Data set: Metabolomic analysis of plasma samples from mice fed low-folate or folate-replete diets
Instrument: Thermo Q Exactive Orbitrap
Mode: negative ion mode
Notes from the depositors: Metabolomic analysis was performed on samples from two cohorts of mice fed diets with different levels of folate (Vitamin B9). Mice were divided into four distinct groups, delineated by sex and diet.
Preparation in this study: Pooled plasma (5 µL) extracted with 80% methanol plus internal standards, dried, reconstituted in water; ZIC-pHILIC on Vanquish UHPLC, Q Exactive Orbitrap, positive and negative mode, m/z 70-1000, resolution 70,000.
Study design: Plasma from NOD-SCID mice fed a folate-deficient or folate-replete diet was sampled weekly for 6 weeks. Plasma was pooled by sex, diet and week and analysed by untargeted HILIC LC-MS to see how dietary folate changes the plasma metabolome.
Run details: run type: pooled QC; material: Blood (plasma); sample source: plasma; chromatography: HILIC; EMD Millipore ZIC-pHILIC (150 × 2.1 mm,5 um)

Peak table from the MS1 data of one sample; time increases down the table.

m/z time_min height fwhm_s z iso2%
174.102 14.12 1.3e5 19 - -
211.061 14.12 7.7e4 24 - -
531.337 14.12 5.9e4 12 - -
565.296 14.12 4.8e4 14 - -
194.034 14.12 4.8e4 13 - -
391.168 14.12 4.7e4 18 1 -
357.225 14.12 4.6e4 13 - -
401.189 14.12 3.7e4 19 - -
347.070 14.12 3.6e4 19 - -
235.079 14.14 2.0e5 27 - -
96.978 14.14 1.4e5 255 - -
165.089 14.14 3.7e4 16 - -
156.078 14.16 2.6e5 18 1 -
379.207 14.16 2.3e5 16 - -
384.193 14.16 1.2e5 22 1 -
114.936 14.16 1.2e5 18 - -
391.181 14.16 1.2e5 17 - -
362.149 14.16 5.5e4 25 - -
236.106 14.16 5.4e4 315 1 -
229.062 14.16 5.2e4 20 - -
385.174 14.18 4.5e4 16 - -
138.094 14.20 3.2e5 19 - -
213.085 14.20 1.3e5 25 - -
253.077 14.20 1.1e5 27 1 15
182.110 14.20 6.5e4 20 - -
205.095 14.22 1.2e5 22 - -
301.051 14.22 8.4e4 34 - -
187.071 14.22 5.2e4 27 - -
89.025 14.32 3.7e5 6 - -
121.030 14.34 1.8e5 8 - -
94.993 14.42 7.1e4 45 - -
887.312 14.48 5.3e4 17 2 -
187.121 14.54 4.8e4 17 - -
145.099 14.62 1.7e5 38 - -
125.900 14.66 6.3e4 10 - -
298.914 14.83 1.0e5 191 - -
80.965 14.93 2.1e5 32 - -
294.180 15.01 6.4e4 316 - -
176.942 15.01 3.6e4 142 - -
125.900 15.05 6.3e4 44 - -
78.959 15.09 4.2e4 44 - -
89.025 15.11 3.4e5 22 - -
94.993 15.11 7.8e4 31 - -
194.906 15.13 3.2e5 178 - -
116.929 15.13 2.8e5 55 - -
125.900 15.13 7.1e4 17 - -
114.936 15.15 1.1e5 39 - -
80.965 15.17 2.1e5 10 - -
280.904 15.17 6.9e4 191 - -
114.937 15.19 9.1e4 11 - -
121.030 15.27 2.0e5 34 - -
114.933 15.29 7.0e4 10 - -
152.972 15.29 5.5e4 175 - -
94.993 15.33 8.6e4 17 - -
80.965 15.37 2.0e5 12 - -
91.022 15.42 4.5e5 27 - -
194.940 15.42 9.7e4 196 - -
358.881 15.44 6.8e4 168 - -
132.985 15.44 4.2e4 177 - -
116.929 15.50 2.1e5 135 - -
89.025 15.52 3.4e5 45 - -
134.961 15.52 8.6e4 172 - -
80.965 15.56 2.1e5 11 - -
336.899 15.68 1.3e5 159 - -
282.856 15.74 7.8e4 17 - -
78.959 15.74 3.9e4 11 - -
158.926 15.78 8.5e4 18 - -
260.874 15.80 2.1e5 17 - -
254.982 15.80 6.3e4 13 - -
406.903 15.82 1.7e5 138 1 -
114.936 15.82 1.0e5 16 - -
78.959 15.82 4.9e4 6 - -
484.881 15.82 4.5e4 18 1 -
118.942 15.82 3.8e4 19 - -
318.859 15.86 1.2e5 18 - -
135.945 15.86 5.1e4 196 - -
91.022 15.88 4.4e5 9 - -
335.903 15.88 3.9e4 139 - -
340.841 15.88 3.7e4 16 - -
94.993 15.92 9.3e4 24 - -
80.965 15.96 2.0e5 22 - -
123.902 15.98 3.0e5 45 - -
234.933 16.00 3.6e4 187 - -
91.022 16.02 4.5e5 9 - -
156.944 16.02 1.3e5 187 - -
220.937 16.02 6.7e4 201 - -
272.884 16.04 6.1e4 161 - -
139.007 16.11 1.5e5 55 - -
337.899 16.11 3.6e4 138 - -
89.025 16.13 3.2e5 28 - -
78.959 16.13 3.9e4 13 - -
91.022 16.17 4.3e5 12 - -
293.892 16.17 4.3e4 107 - -
139.007 16.19 1.5e5 5 - -
310.903 16.19 1.0e5 123 - -
370.870 16.25 3.8e4 96 - -
91.022 16.31 4.4e5 7 - -
292.892 16.31 1.9e5 136 - -
195.906 16.31 5.2e4 162 - -
197.958 16.31 4.3e4 202 - -
392.864 16.31 4.0e4 172 - -
173.958 16.33 2.7e5 163 - -
123.902 16.37 3.5e5 23 - -
80.965 16.37 2.0e5 17 - -
208.935 16.37 5.6e4 106 - -
114.936 16.43 1.0e5 24 - -
139.007 16.45 1.7e5 19 - -
232.977 16.45 3.8e4 13 - -
91.022 16.53 4.3e5 19 - -
94.993 16.61 1.1e5 18 - -
80.965 16.71 1.9e5 13 - -
314.887 16.71 8.2e4 187 - -
206.047 16.71 7.0e4 202 - -
91.022 16.73 4.0e5 7 - -
94.993 16.73 1.0e5 6 - -
170.997 16.77 1.5e5 125 - -
114.936 16.77 1.1e5 13 - -
116.960 16.77 4.1e4 288 - -
123.902 16.79 3.5e5 28 - -
328.926 16.79 1.3e5 189 - -
250.948 16.81 8.6e4 194 - -
114.936 16.90 1.0e5 11 - -
154.960 16.92 6.3e4 162 - -
94.993 16.94 1.3e5 10 - -
233.925 16.94 9.3e4 141 - -
80.965 16.98 2.1e5 11 - -
155.947 17.00 1.4e5 162 - -
234.922 17.00 6.7e4 119 - -
156.955 17.00 5.5e4 187 - -
174.963 17.00 4.3e4 141 - -
196.867 17.08 1.0e5 149 - -
174.955 17.10 1.8e5 140 - -
203.835 17.10 5.5e4 95 - -
91.022 17.12 4.2e5 18 - -
80.965 17.12 2.0e5 10 - -
414.846 17.12 3.6e4 106 - -
114.936 17.14 1.0e5 15 - -
138.942 17.16 3.6e4 74 - -
214.833 17.22 5.9e4 117 - -
91.022 17.26 3.8e5 6 1 -
140.966 17.26 1.1e5 201 - -
172.970 17.26 5.3e4 181 - -
114.936 17.28 9.9e4 19 - -
254.920 17.28 6.0e4 137 - -
180.959 17.34 2.2e5 191 - -
94.993 17.36 1.5e5 5 - -
320.896 17.38 7.0e4 197 1 -
222.916 17.40 7.5e4 125 - -
212.835 17.40 4.9e4 120 - -
91.022 17.44 4.3e5 10 - -
94.993 17.44 1.5e5 10 - -
132.868 17.44 3.7e4 91 - -
354.880 17.46 4.1e4 71 - -
205.833 17.48 5.9e4 107 - -
182.956 17.50 3.8e4 81 - -
248.928 17.52 3.6e4 41 - -
204.914 17.54 1.3e5 108 - -
376.862 17.54 4.2e4 24 - -
312.012 17.56 6.4e4 75 - -
246.930 17.58 2.1e5 58 1 -
377.984 17.58 4.9e4 40 - -
328.879 17.58 4.0e4 27 - -
122.968 17.60 4.3e5 10 - -
140.978 17.60 3.4e5 9 - -
310.878 17.60 9.6e4 22 - -
350.871 17.60 9.0e4 8 - -
312.902 17.60 8.6e4 30 1 -
352.895 17.60 7.1e4 8 - -
286.923 17.60 5.9e4 15 - -
378.874 17.60 4.5e4 10 - -
169.099 17.62 9.6e4 221 - -
418.867 17.62 7.0e4 7 - -
434.857 17.62 6.6e4 7 - -
417.976 17.62 4.2e4 16 - -
291.896 17.62 3.8e4 5 - -
80.965 17.65 2.5e5 71 - -
125.900 17.65 1.6e5 125 - -
384.877 17.65 1.3e5 6 - -
356.886 17.65 1.2e5 6 - -
303.903 17.65 9.2e4 7 - -
336.889 17.65 7.7e4 8 - -
540.821 17.65 6.7e4 6 - -
331.895 17.65 5.8e4 8 - -
417.862 17.65 5.8e4 7 - -
355.873 17.65 4.4e4 6 - -
351.891 17.65 4.3e4 8 - -
524.831 17.65 4.3e4 8 - -
456.835 17.65 4.2e4 8 - -
522.806 17.65 4.0e4 6 - -
344.878 17.65 3.8e4 11 - -
283.907 17.65 3.6e4 7 - -
123.902 17.67 4.7e5 21 - -
495.836 17.67 9.8e4 5 1 -
515.832 17.67 8.1e4 7 - -
409.868 17.67 7.6e4 7 1 -
462.850 17.67 7.1e4 8 - -
408.855 17.67 6.9e4 7 - -
389.871 17.67 6.5e4 6 - -
568.815 17.67 5.7e4 5 - -
548.817 17.67 5.4e4 8 - -
601.802 17.67 5.1e4 6 - -
373.886 17.67 4.5e4 6 - -
442.854 17.67 4.1e4 4 - -
640.782 17.67 4.0e4 6 - -
375.870 17.67 4.0e4 5 - -
127.898 17.69 7.6e4 110 - -
852.718 17.69 5.5e4 6 - -
746.750 17.69 5.0e4 6 - -
780.748 17.69 4.0e4 6 - -
830.727 17.69 4.0e4 6 - -
89.025 17.71 3.3e5 132 - -
719.099 17.71 5.9e4 5 - -
789.408 17.72 2.8e5 19 - -
895.373 17.72 1.4e5 31 - -
825.064 17.72 6.9e4 6 - -
788.740 17.72 5.0e4 8 - -
792.746 17.72 4.3e4 5 - -
873.384 17.74 1.5e5 7 - -
944.027 17.74 7.4e4 6 - -
666.783 17.74 6.5e4 6 - -
683.778 17.74 3.6e4 6 - -
123.902 17.76 3.7e5 6 - -
838.731 17.76 9.6e4 7 - -
895.706 17.76 8.6e4 5 - -
114.936 17.78 1.9e5 13 - -
162.904 17.78 1.2e5 7 - -
838.063 17.80 2.6e5 21 - -
163.015 17.80 1.7e5 22 - -
189.008 17.80 9.4e4 8 - -
200.958 17.80 8.4e4 7 - -
188.870 17.80 5.3e4 5 - -
134.973 17.82 3.1e5 7 - -
754.086 17.82 2.9e5 8 - -
188.930 17.82 2.3e5 5 - -
122.971 17.82 2.2e5 22 - -
803.074 17.82 1.6e5 13 - -
140.972 17.82 9.1e4 6 - -
162.953 17.84 4.6e5 8 - -
772.249 17.84 2.1e5 18 2 -
99.006 17.84 1.1e5 16 - -
237.933 17.84 1.0e5 18 - -
696.776 17.84 8.4e4 16 - -
897.710 17.86 4.1e5 15 - -
547.828 17.86 3.9e5 13 - -
124.972 17.86 3.3e5 22 - -
122.963 17.86 2.6e5 12 - -
860.052 17.86 2.3e5 14 - -
739.262 17.86 2.2e5 12 - -
303.910 17.86 1.7e5 15 - -
402.885 17.86 1.2e5 17 - -
103.413 17.86 9.5e4 10 - -
168.962 17.86 8.9e4 21 - -
162.968 17.88 4.6e5 18 - -
188.932 17.88 3.1e5 12 - -
134.973 17.88 3.1e5 15 - -
334.918 17.88 2.9e5 17 - -
294.921 17.88 2.7e5 9 - -
256.927 17.88 2.4e5 17 - -
190.955 17.88 2.3e5 18 - -
767.418 17.88 2.2e5 20 - -
719.266 17.88 2.1e5 15 2 -
228.947 17.88 2.1e5 17 - -
683.443 17.88 2.0e5 9 - -
983.677 17.88 1.7e5 17 - -
164.978 17.88 1.6e5 8 - -
229.025 17.88 1.4e5 13 - -
124.002 17.88 1.3e5 16 - -
185.976 17.88 1.2e5 14 - -
845.729 17.88 1.1e5 16 - -
228.914 17.88 1.0e5 9 - -
295.039 17.88 8.7e4 7 - -
180.971 17.88 7.8e4 8 - -
758.758 17.90 4.4e5 13 - -
613.301 17.90 1.9e5 17 - -
931.195 17.90 1.8e5 9 2 -
82.973 17.90 1.3e5 17 - -
123.004 17.90 1.1e5 22 - -
73.728 17.90 8.2e4 15 - -
802.743 17.92 3.9e5 12 - -
970.689 17.92 3.6e5 15 - -
416.900 17.92 3.5e5 16 - -
686.280 17.92 3.0e5 9 2 -
792.246 17.92 2.9e5 12 2 -
91.640 17.92 2.6e5 15 - -
548.829 17.92 2.4e5 14 - -
482.872 17.92 2.3e5 14 - -
171.961 17.92 2.1e5 21 - -
156.955 17.92 2.0e5 9 - -
732.095 17.92 1.9e5 18 - -
100.002 17.92 1.9e5 8 - -
654.791 17.92 1.7e5 15 - -
183.984 17.92 1.2e5 15 - -
103.414 17.92 1.2e5 8 - -
91.638 17.92 1.1e5 17 - -
692.785 17.92 1.1e5 12 - -
760.757 17.92 9.3e4 14 - -
83.726 17.92 8.5e4 15 - -
161.952 17.92 6.6e4 12 - -
633.297 17.94 2.7e5 10 2 -
480.853 17.94 2.7e5 12 - -
825.230 17.94 2.6e5 14 - -
560.318 17.94 2.4e5 12 2 -
950.692 17.94 2.2e5 18 - -
362.892 17.94 2.0e5 12 - -
580.314 17.94 1.8e5 15 - -
389.878 17.94 1.4e5 14 - -
356.905 17.94 1.3e5 20 - -
165.973 17.94 1.0e5 9 - -
944.025 17.94 1.0e5 15 - -
100.219 17.94 9.2e4 14 - -
372.894 17.94 9.1e4 21 - -
400.658 17.94 8.1e4 14 - -
70.313 17.94 6.0e4 7 - -
376.907 17.96 4.6e5 16 - -
228.942 17.96 2.9e5 21 - -
162.906 17.96 2.0e5 16 - -
666.283 17.96 1.8e5 17 2 -
101.989 17.96 1.3e5 22 - -
378.886 17.96 1.2e5 15 - -
185.972 17.96 1.1e5 20 - -
102.990 17.96 1.0e5 22 - -
527.831 17.96 8.8e4 8 - -
189.007 17.96 8.6e4 10 - -
277.925 17.97 3.2e5 15 - -
122.963 17.97 2.3e5 17 - -
845.228 17.97 2.0e5 18 - -
182.989 17.97 1.8e5 22 - -
296.920 17.97 1.7e5 16 - -
522.864 17.97 1.2e5 13 - -
454.352 17.97 1.2e5 21 - -
527.330 17.97 7.1e4 13 - -
314.919 17.99 1.9e5 20 - -
343.897 17.99 1.5e5 17 - -
356.886 17.99 9.4e4 10 - -
767.752 17.99 8.0e4 12 - -
229.022 18.01 1.4e5 15 - -
878.214 18.01 1.1e5 13 2 -
739.762 18.01 1.1e5 21 - -
336.890 18.01 1.1e5 9 - -
123.003 18.01 9.9e4 22 - -
838.396 18.01 8.8e4 10 - -
312.012 18.01 7.9e4 12 - -
121.030 18.03 2.3e5 232 - -
186.972 18.03 6.0e4 9 - -
420.864 18.03 5.4e4 6 - -
860.385 18.05 1.1e5 7 - -
754.422 18.05 8.9e4 9 - -
696.774 18.05 7.9e4 7 - -
803.072 18.05 6.0e4 8 - -
156.944 18.07 7.0e4 21 - -
378.874 18.07 6.0e4 8 - -
377.984 18.09 7.5e4 6 - -
266.930 18.09 7.4e4 15 - -
140.972 18.09 6.6e4 6 - -
898.210 18.09 5.5e4 9 - -
825.062 18.11 7.0e4 6 - -
784.084 18.13 7.4e4 7 - -
836.741 18.15 7.5e4 8 - -
713.440 18.15 7.4e4 4 - -
797.415 18.15 5.5e4 9 - -
123.902 18.17 3.8e5 9 - -
138.942 18.17 2.7e5 5 - -
783.757 18.17 1.3e5 7 - -
730.774 18.17 1.2e5 9 - -
571.825 18.17 9.3e4 11 - -
763.762 18.17 9.3e4 8 - -
748.763 18.17 9.1e4 7 - -
819.405 18.17 8.2e4 5 - -
816.741 18.17 8.1e4 9 - -
868.058 18.17 4.6e4 9 - -
922.706 18.17 4.5e4 6 - -
424.887 18.19 2.3e5 13 - -
339.900 18.19 2.2e5 9 - -
490.859 18.19 1.5e5 12 - -
914.722 18.19 1.3e5 8 - -
624.809 18.19 1.3e5 8 - -
551.828 18.19 1.2e5 9 - -
710.777 18.19 1.1e5 8 - -
604.811 18.19 1.1e5 8 - -
677.792 18.19 1.0e5 12 - -
657.794 18.19 1.0e5 9 - -
211.958 18.19 9.5e4 14 - -
286.917 18.19 9.4e4 9 - -
673.770 18.19 7.6e4 10 - -
869.726 18.19 7.2e4 9 - -
854.727 18.19 7.0e4 6 - -
889.721 18.19 6.4e4 7 - -
567.803 18.19 5.7e4 14 - -
852.715 18.19 5.0e4 6 - -
317.922 18.19 4.6e4 12 - -
518.842 18.19 4.4e4 11 - -
775.771 18.19 4.1e4 7 - -
942.704 18.19 3.8e4 8 - -
278.930 18.21 4.0e5 14 - -
392.882 18.21 2.6e5 9 - -
252.951 18.21 2.0e5 12 - -
359.896 18.21 2.0e5 11 - -
596.824 18.21 1.9e5 11 - -
408.856 18.21 1.8e5 8 - -
808.757 18.21 1.6e5 11 - -
